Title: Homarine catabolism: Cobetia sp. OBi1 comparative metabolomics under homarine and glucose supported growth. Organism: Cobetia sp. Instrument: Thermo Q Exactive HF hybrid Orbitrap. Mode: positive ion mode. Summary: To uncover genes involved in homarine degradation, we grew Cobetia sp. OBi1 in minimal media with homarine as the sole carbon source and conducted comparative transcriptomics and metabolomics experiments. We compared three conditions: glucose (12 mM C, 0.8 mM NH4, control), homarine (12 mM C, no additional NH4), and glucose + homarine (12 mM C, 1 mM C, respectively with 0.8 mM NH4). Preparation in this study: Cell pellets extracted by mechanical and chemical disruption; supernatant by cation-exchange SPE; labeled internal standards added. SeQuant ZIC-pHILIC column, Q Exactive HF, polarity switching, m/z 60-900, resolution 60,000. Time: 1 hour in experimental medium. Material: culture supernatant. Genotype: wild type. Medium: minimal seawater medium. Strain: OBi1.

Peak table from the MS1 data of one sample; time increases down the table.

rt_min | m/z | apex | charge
10.02 | 227.389 | 2.0e4 | -
10.02 | 126.092 | 1.9e4 | -
10.02 | 156.139 | 1.9e4 | -
10.04 | 140.144 | 2.3e4 | -
10.04 | 106.066 | 2.2e4 | -
10.04 | 134.097 | 2.0e4 | -
10.04 | 148.061 | 1.9e4 | -
10.05 | 96.045 | 1.2e5 | -
10.05 | 120.056 | 5.8e4 | -
10.05 | 140.071 | 2.8e4 | -
10.05 | 148.112 | 2.7e4 | -
10.05 | 165.071 | 2.3e4 | -
10.05 | 117.103 | 2.2e4 | -
10.05 | 126.055 | 1.9e4 | -
10.07 | 119.069 | 1.3e5 | -
10.07 | 236.074 | 3.3e4 | -
10.07 | 70.041 | 2.3e4 | -
10.07 | 136.062 | 2.3e4 | -
10.07 | 211.035 | 2.0e4 | -
10.07 | 160.097 | 1.8e4 | -
10.08 | 140.034 | 8.4e4 | -
10.08 | 212.074 | 8.4e4 | -
10.08 | 179.064 | 2.2e4 | -
10.08 | 139.087 | 2.1e4 | -
10.08 | 147.081 | 1.8e4 | -
10.08 | 158.081 | 1.8e4 | -
10.10 | 279.060 | 3.1e4 | -
10.10 | 209.043 | 2.6e4 | -
10.10 | 138.103 | 2.1e4 | -
10.10 | 199.054 | 2.0e4 | -
10.10 | 273.127 | 1.9e4 | -
10.12 | 102.092 | 1.8e5 | -
10.12 | 242.045 | 4.1e4 | -
10.12 | 213.160 | 2.4e4 | -
10.12 | 356.881 | 1.8e4 | -
10.13 | 218.045 | 1.8e5 | -
10.13 | 146.081 | 1.2e5 | -
10.13 | 134.081 | 1.1e5 | -
10.13 | 205.069 | 5.7e4 | -
10.13 | 112.040 | 5.0e4 | -
10.13 | 135.056 | 3.7e4 | -
10.13 | 369.135 | 2.5e4 | -
10.13 | 150.103 | 2.3e4 | -
10.13 | 108.045 | 2.3e4 | -
10.13 | 127.062 | 2.0e4 | -
10.13 | 211.011 | 1.9e4 | -
10.13 | 340.349 | 1.8e4 | -
10.15 | 119.061 | 2.3e4 | -
10.15 | 260.151 | 2.2e4 | -
10.15 | 371.093 | 1.8e4 | -
10.16 | 204.123 | 7.0e4 | -
10.16 | 162.076 | 4.3e4 | -
10.16 | 140.107 | 2.1e4 | -
10.16 | 142.004 | 2.0e4 | -
10.16 | 68.050 | 1.8e4 | -
10.18 | 60.058 | 1.7e5 | -
10.18 | 219.048 | 5.1e4 | -
10.18 | 371.327 | 1.8e4 | -
10.20 | 128.071 | 3.3e4 | -
10.20 | 215.103 | 2.2e4 | -
10.20 | 536.166 | 2.2e4 | -
10.20 | 129.139 | 1.9e4 | -
10.20 | 144.102 | 1.9e4 | -
10.21 | 105.074 | 1.2e5 | -
10.21 | 272.970 | 1.0e5 | -
10.21 | 233.056 | 4.7e4 | -
10.21 | 196.061 | 2.8e4 | -
10.21 | 235.081 | 2.8e4 | -
10.21 | 193.134 | 1.9e4 | -
10.21 | 115.051 | 1.8e4 | -
10.23 | 234.040 | 3.5e4 | -
10.23 | 299.155 | 2.4e4 | -
10.23 | 221.017 | 2.0e4 | -
10.23 | 247.166 | 2.0e4 | -
10.23 | 212.212 | 1.9e4 | -
10.24 | 122.060 | 1.9e4 | -
10.24 | 203.102 | 1.9e4 | -
10.26 | 148.097 | 1.8e4 | -
10.28 | 166.059 | 2.7e4 | -
10.28 | 181.061 | 2.1e4 | -
10.28 | 181.011 | 2.0e4 | -
10.29 | 382.130 | 1.4e5 | -
10.29 | 124.042 | 6.8e4 | -
10.29 | 261.076 | 3.7e4 | -
10.29 | 242.105 | 2.1e4 | -
10.29 | 234.134 | 2.0e4 | -
10.31 | 75.101 | 1.7e5 | -
10.31 | 252.144 | 7.3e4 | -
10.31 | 314.147 | 2.1e4 | -
10.31 | 126.103 | 2.1e4 | -
10.32 | 205.061 | 2.9e4 | -
10.32 | 155.054 | 2.0e4 | -
10.34 | 60.058 | 1.3e5 | -
10.34 | 201.087 | 2.1e4 | -
10.36 | 259.148 | 9.2e4 | -
10.36 | 95.050 | 5.6e4 | -
10.36 | 346.198 | 4.5e4 | -
10.36 | 244.061 | 4.1e4 | -
10.36 | 216.095 | 3.4e4 | -
10.36 | 166.108 | 3.3e4 | -
